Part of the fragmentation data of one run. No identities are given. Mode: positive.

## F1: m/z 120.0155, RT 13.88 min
108.014 | 1.00
112.979 | 0.37
113.961 | 0.13
99.009 | 0.12
117.012 | 0.08
98.996 | 0.07
88.005 | 0.07
82.995 | 0.06
118.015 | 0.06
117.960 | 0.05
87.970 | 0.05
106.935 | 0.04
97.951 | 0.04
107.951 | 0.04
111.972 | 0.04
90.905 | 0.03
109.010 | 0.03
97.096 | 0.02

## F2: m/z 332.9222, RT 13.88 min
308.898 | 1.00
309.901 | 0.95
281.914 | 0.53
263.900 | 0.44
218.866 | 0.43
190.868 | 0.37
214.882 | 0.35
254.887 | 0.31
249.885 | 0.28
204.891 | 0.27
291.884 | 0.26
279.919 | 0.25
267.908 | 0.21
289.899 | 0.21
280.897 | 0.20
310.906 | 0.20
240.909 | 0.19
217.870 | 0.19
273.904 | 0.17
309.672 | 0.17
149.063 | 0.16
182.934 | 0.16
290.841 | 0.15
314.043 | 0.15
205.015 | 0.14
236.872 | 0.14
200.863 | 0.14
242.955 | 0.14
299.917 | 0.14
307.872 | 0.14
169.876 | 0.13
195.872 | 0.13
224.928 | 0.13
246.880 | 0.13
282.921 | 0.13
284.894 | 0.13

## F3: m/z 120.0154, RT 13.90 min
108.017 | 1.00
99.009 | 0.35
111.967 | 0.27
112.982 | 0.19
117.013 | 0.18
113.964 | 0.17
87.002 | 0.16
97.014 | 0.16
109.013 | 0.11
116.971 | 0.08
78.932 | 0.06
90.949 | 0.06
103.941 | 0.06
89.966 | 0.05
82.994 | 0.04
107.944 | 0.04

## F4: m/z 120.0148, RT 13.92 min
108.014 | 1.00
112.980 | 0.32
113.965 | 0.28
99.008 | 0.25
106.020 | 0.14
109.014 | 0.12
111.968 | 0.11
112.964 | 0.11
96.010 | 0.11
108.999 | 0.09
114.961 | 0.09
99.998 | 0.08
100.941 | 0.06
109.844 | 0.04

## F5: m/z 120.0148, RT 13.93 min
108.013 | 1.00
117.015 | 0.12
111.968 | 0.11
113.964 | 0.09
112.977 | 0.08
96.008 | 0.05
110.011 | 0.05
99.009 | 0.04
78.928 | 0.04
97.947 | 0.04
91.959 | 0.04
97.014 | 0.04
109.007 | 0.04
87.003 | 0.03
99.999 | 0.03
87.024 | 0.03
107.973 | 0.02

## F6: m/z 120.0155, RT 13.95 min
108.015 | 1.00
111.967 | 0.19
113.961 | 0.16
99.007 | 0.14
81.087 | 0.12
114.951 | 0.10
112.977 | 0.10
81.001 | 0.09
110.025 | 0.07
113.945 | 0.07

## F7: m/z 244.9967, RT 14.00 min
175.975 | 1.00
221.982 | 0.93
203.970 | 0.56
156.982 | 0.45
204.981 | 0.40
157.965 | 0.36
131.949 | 0.34
158.970 | 0.34
193.982 | 0.32
172.974 | 0.26
132.961 | 0.23
188.913 | 0.22
155.971 | 0.21
202.974 | 0.21
98.975 | 0.19
162.882 | 0.18
202.992 | 0.17
144.991 | 0.16
205.970 | 0.15
128.985 | 0.14
222.987 | 0.14
212.862 | 0.13
222.966 | 0.13
172.857 | 0.12
208.888 | 0.12
145.971 | 0.12
147.981 | 0.11
209.015 | 0.11
176.981 | 0.11
176.996 | 0.11
202.931 | 0.11
117.928 | 0.11
129.968 | 0.11
142.953 | 0.11
174.982 | 0.11
201.989 | 0.11

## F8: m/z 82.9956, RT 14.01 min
77.999 | 1.00
76.516 | 0.26
79.519 | 0.26
79.017 | 0.24

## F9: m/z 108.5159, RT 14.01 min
87.003 | 1.00
77.999 | 0.31
96.008 | 0.30
82.996 | 0.17
95.011 | 0.16
98.014 | 0.14
86.005 | 0.12
77.000 | 0.10
99.946 | 0.09
97.000 | 0.04
104.130 | 0.03
98.872 | 0.03

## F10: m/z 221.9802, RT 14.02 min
141.957 | 1.00
159.969 | 0.43
139.964 | 0.27
182.981 | 0.26
113.962 | 0.22
160.967 | 0.21
174.989 | 0.19
180.989 | 0.16
97.965 | 0.16
175.968 | 0.14
140.000 | 0.14
197.949 | 0.13
183.026 | 0.11
98.971 | 0.11
140.972 | 0.11
218.947 | 0.11
137.961 | 0.10
141.855 | 0.10
157.991 | 0.10
161.097 | 0.10
134.969 | 0.10
149.024 | 0.10
95.970 | 0.09
164.985 | 0.09
197.012 | 0.09
185.096 | 0.08
182.001 | 0.08
198.981 | 0.08
116.970 | 0.07
184.926 | 0.07
199.100 | 0.07
110.951 | 0.07
157.975 | 0.07
188.002 | 0.07
204.971 | 0.07
210.946 | 0.07

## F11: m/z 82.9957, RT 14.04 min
77.998 | 1.00

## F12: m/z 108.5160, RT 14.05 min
87.003 | 1.00
77.998 | 0.46
86.005 | 0.28
76.999 | 0.13
82.995 | 0.10
96.006 | 0.06
81.998 | 0.06
78.066 | 0.05
97.949 | 0.05
97.000 | 0.05
99.941 | 0.04
89.948 | 0.04
79.940 | 0.03
90.989 | 0.03
95.013 | 0.03
99.010 | 0.03
93.012 | 0.03
87.093 | 0.02

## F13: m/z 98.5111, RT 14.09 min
87.003 | 1.00
96.009 | 0.37
77.997 | 0.19
86.004 | 0.12
97.007 | 0.11
90.946 | 0.06
95.010 | 0.05
78.997 | 0.04
86.024 | 0.04
88.001 | 0.04
79.995 | 0.03
77.000 | 0.03
80.972 | 0.03
90.006 | 0.03

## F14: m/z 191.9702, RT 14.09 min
191.973 | 1.00
132.956 | 0.63
173.957 | 0.31
149.943 | 0.30
158.935 | 0.29
167.971 | 0.24
149.960 | 0.23
162.969 | 0.23
168.944 | 0.20
142.952 | 0.18
150.936 | 0.17
119.049 | 0.17
125.991 | 0.16
152.964 | 0.15
146.978 | 0.14
173.983 | 0.14
140.938 | 0.13
131.947 | 0.13
135.043 | 0.13
164.983 | 0.13
99.986 | 0.12
133.904 | 0.12
155.976 | 0.12
102.942 | 0.12
133.972 | 0.12
143.944 | 0.11
144.956 | 0.11
143.964 | 0.11
163.982 | 0.11
172.987 | 0.11
174.981 | 0.10
159.083 | 0.10
173.927 | 0.10
183.035 | 0.10
100.942 | 0.09
162.894 | 0.09

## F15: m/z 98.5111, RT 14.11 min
87.004 | 1.00
77.998 | 0.39
96.008 | 0.35
97.010 | 0.12
96.999 | 0.09
77.002 | 0.09
90.007 | 0.08
82.992 | 0.05
95.013 | 0.05
86.006 | 0.04
86.969 | 0.03

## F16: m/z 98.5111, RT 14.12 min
87.003 | 1.00
77.998 | 0.71
96.008 | 0.23
88.006 | 0.12
79.001 | 0.11
86.009 | 0.11
78.049 | 0.10
77.000 | 0.07
90.944 | 0.05
91.033 | 0.03

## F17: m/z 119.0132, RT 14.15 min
96.009 | 1.00
107.018 | 0.69
113.959 | 0.51
119.017 | 0.47
89.964 | 0.32
94.943 | 0.24

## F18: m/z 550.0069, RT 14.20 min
526.990 | 1.00
527.495 | 0.34
115.958 | 0.21
527.993 | 0.18
321.924 | 0.12
433.939 | 0.11
538.506 | 0.10
537.022 | 0.10
526.485 | 0.10
431.960 | 0.08
432.480 | 0.08
471.448 | 0.08
250.910 | 0.08
545.963 | 0.08
245.936 | 0.08
528.490 | 0.08
393.054 | 0.07
212.915 | 0.07
451.959 | 0.07
473.807 | 0.07
416.920 | 0.07
484.882 | 0.07
319.932 | 0.06
545.905 | 0.06
279.951 | 0.06
329.981 | 0.06
344.944 | 0.06
547.142 | 0.06
506.489 | 0.06
133.970 | 0.06
194.998 | 0.06
292.960 | 0.06
342.902 | 0.06
357.764 | 0.06
380.834 | 0.06
402.828 | 0.06

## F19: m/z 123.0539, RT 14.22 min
123.053 | 1.00
113.963 | 0.69
99.946 | 0.33
100.942 | 0.11
115.950 | 0.08
80.047 | 0.07
105.037 | 0.06
115.942 | 0.06
90.941 | 0.05

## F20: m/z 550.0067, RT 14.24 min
526.994 | 1.00
115.958 | 0.18
527.499 | 0.15
527.993 | 0.13
133.968 | 0.13
528.998 | 0.10
538.504 | 0.10
536.990 | 0.10
254.970 | 0.08
485.336 | 0.08
332.763 | 0.07
184.948 | 0.07
231.799 | 0.07
525.968 | 0.06
517.968 | 0.06
393.921 | 0.06
528.501 | 0.06
539.987 | 0.06
356.286 | 0.05
466.513 | 0.05
531.517 | 0.05
214.929 | 0.05
309.962 | 0.05
372.787 | 0.05
431.501 | 0.05
537.496 | 0.05
376.868 | 0.05
540.499 | 0.05
366.898 | 0.05
431.853 | 0.05
502.853 | 0.05
256.966 | 0.05
287.960 | 0.05
332.327 | 0.05
359.312 | 0.05
360.766 | 0.05

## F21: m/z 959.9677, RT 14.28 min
959.963 | 1.00
922.011 | 0.24
311.913 | 0.20
523.624 | 0.19
718.221 | 0.17
498.667 | 0.13
606.692 | 0.13
681.321 | 0.13
958.005 | 0.13
579.182 | 0.13
555.863 | 0.13
743.293 | 0.12
331.385 | 0.11
706.848 | 0.10
451.071 | 0.10
552.780 | 0.10
670.042 | 0.10
789.936 | 0.10
843.316 | 0.09
363.958 | 0.09
762.766 | 0.09
856.410 | 0.08
760.320 | 0.07
774.781 | 0.07
789.992 | 0.07
844.659 | 0.07
523.949 | 0.06
585.864 | 0.06
448.778 | 0.05
485.679 | 0.05

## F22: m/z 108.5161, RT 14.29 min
87.003 | 1.00
81.997 | 0.21
76.999 | 0.18
96.996 | 0.10
96.008 | 0.08
82.997 | 0.07
90.946 | 0.07
77.996 | 0.06
99.012 | 0.06
106.928 | 0.05
89.939 | 0.05

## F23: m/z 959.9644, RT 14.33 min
959.953 | 1.00
579.829 | 0.22
922.030 | 0.19
537.693 | 0.16
958.005 | 0.15
923.010 | 0.13
123.059 | 0.12
614.721 | 0.12
678.327 | 0.12
713.843 | 0.12
955.434 | 0.12
270.852 | 0.11
957.950 | 0.11
317.940 | 0.11
696.716 | 0.11
719.795 | 0.11
911.620 | 0.11
503.734 | 0.10
611.179 | 0.10
763.157 | 0.10
200.959 | 0.10
522.609 | 0.10
689.337 | 0.10
676.721 | 0.09
611.211 | 0.09
633.424 | 0.09
796.661 | 0.09
799.223 | 0.09
334.851 | 0.08
651.160 | 0.08
814.851 | 0.08
830.810 | 0.08
395.840 | 0.08
489.798 | 0.08
504.285 | 0.08
782.590 | 0.08

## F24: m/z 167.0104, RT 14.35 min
125.986 | 1.00
84.958 | 0.28
155.033 | 0.19
102.959 | 0.14
81.070 | 0.12
114.951 | 0.12
152.962 | 0.11
162.966 | 0.10
143.994 | 0.10
146.963 | 0.10
147.966 | 0.10
149.055 | 0.10
151.017 | 0.09
161.972 | 0.09
142.966 | 0.08
148.973 | 0.08
147.022 | 0.08
149.020 | 0.08
151.071 | 0.08
163.973 | 0.08
127.956 | 0.07
120.075 | 0.05

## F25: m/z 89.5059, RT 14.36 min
87.003 | 1.00
77.998 | 0.15
89.508 | 0.05
83.499 | 0.05

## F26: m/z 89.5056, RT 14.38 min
87.004 | 1.00
77.997 | 0.38
86.009 | 0.26
82.994 | 0.20

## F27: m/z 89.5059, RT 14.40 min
87.003 | 1.00
77.997 | 0.30
86.006 | 0.22
77.000 | 0.11
82.998 | 0.09
86.070 | 0.09
88.006 | 0.08
85.991 | 0.06

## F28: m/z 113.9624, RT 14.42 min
113.963 | 1.00
100.943 | 0.17
100.013 | 0.12
90.945 | 0.04

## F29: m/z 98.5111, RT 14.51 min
87.002 | 1.00
77.999 | 0.48
86.007 | 0.48

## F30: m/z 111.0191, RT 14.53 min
82.996 | 1.00
91.005 | 0.74
87.000 | 0.68
78.995 | 0.62
91.989 | 0.49
77.996 | 0.30

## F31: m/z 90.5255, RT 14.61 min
87.004 | 1.00
77.999 | 0.13
81.961 | 0.11
88.002 | 0.07

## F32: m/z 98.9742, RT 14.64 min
98.974 | 1.00
87.003 | 0.17
96.007 | 0.08
88.009 | 0.04

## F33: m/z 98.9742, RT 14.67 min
98.974 | 1.00
98.512 | 0.10
97.969 | 0.05

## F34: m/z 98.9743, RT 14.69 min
98.974 | 1.00
87.001 | 0.18
95.997 | 0.08
77.997 | 0.08
74.955 | 0.06

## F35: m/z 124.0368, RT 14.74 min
124.038 | 1.00
80.048 | 0.13
78.033 | 0.07
80.980 | 0.07
113.961 | 0.06
115.962 | 0.05

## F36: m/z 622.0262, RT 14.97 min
622.026 | 1.00
226.970 | 0.17
263.926 | 0.11
457.975 | 0.11
204.984 | 0.10
490.387 | 0.10
549.380 | 0.10
246.908 | 0.10
333.873 | 0.10
532.153 | 0.09
274.917 | 0.08
274.322 | 0.08
346.948 | 0.08
507.865 | 0.08
485.020 | 0.08
232.977 | 0.07
244.927 | 0.07
271.929 | 0.07
269.936 | 0.07
531.010 | 0.07
234.998 | 0.07
312.844 | 0.07
531.243 | 0.07
192.972 | 0.06
202.967 | 0.06
227.928 | 0.06
285.947 | 0.06
288.925 | 0.06
290.985 | 0.06
417.846 | 0.06
493.905 | 0.06
560.919 | 0.06
597.566 | 0.06
619.126 | 0.06
214.990 | 0.05
308.867 | 0.05

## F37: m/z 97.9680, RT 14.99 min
87.004 | 1.00
80.007 | 0.26

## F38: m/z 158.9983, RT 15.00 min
98.975 | 1.00
116.983 | 0.26
132.958 | 0.15
126.968 | 0.08
91.951 | 0.05
150.973 | 0.05
142.952 | 0.04
100.940 | 0.04
151.966 | 0.04
134.997 | 0.04
128.951 | 0.04
112.944 | 0.03
97.964 | 0.03
134.967 | 0.03
95.979 | 0.03
119.041 | 0.03
127.953 | 0.03
96.990 | 0.03
135.998 | 0.03
141.953 | 0.03
157.096 | 0.03
124.972 | 0.03
128.989 | 0.03
136.953 | 0.03
146.020 | 0.02
143.953 | 0.02
85.941 | 0.02
99.977 | 0.02
100.968 | 0.02
116.062 | 0.02
147.017 | 0.02
147.934 | 0.02
78.990 | 0.02

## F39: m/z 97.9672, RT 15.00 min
81.044 | 1.00

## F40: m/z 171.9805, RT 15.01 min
132.958 | 1.00
155.972 | 0.93
84.958 | 0.43
131.927 | 0.40
142.951 | 0.37
111.986 | 0.31
100.987 | 0.25
129.992 | 0.24
128.984 | 0.22
150.016 | 0.21
131.982 | 0.21
149.959 | 0.21
85.939 | 0.18
145.101 | 0.16
108.957 | 0.16
165.006 | 0.15
131.945 | 0.15
146.995 | 0.15
127.023 | 0.14
98.979 | 0.13
150.968 | 0.13
167.969 | 0.12
90.945 | 0.12
147.944 | 0.12
130.994 | 0.11
88.953 | 0.10
100.942 | 0.10
168.939 | 0.08
158.936 | 0.05

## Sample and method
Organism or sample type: Mus musculus
Mass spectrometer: maXis
Dataset: CalTech murine model autism study
Tags: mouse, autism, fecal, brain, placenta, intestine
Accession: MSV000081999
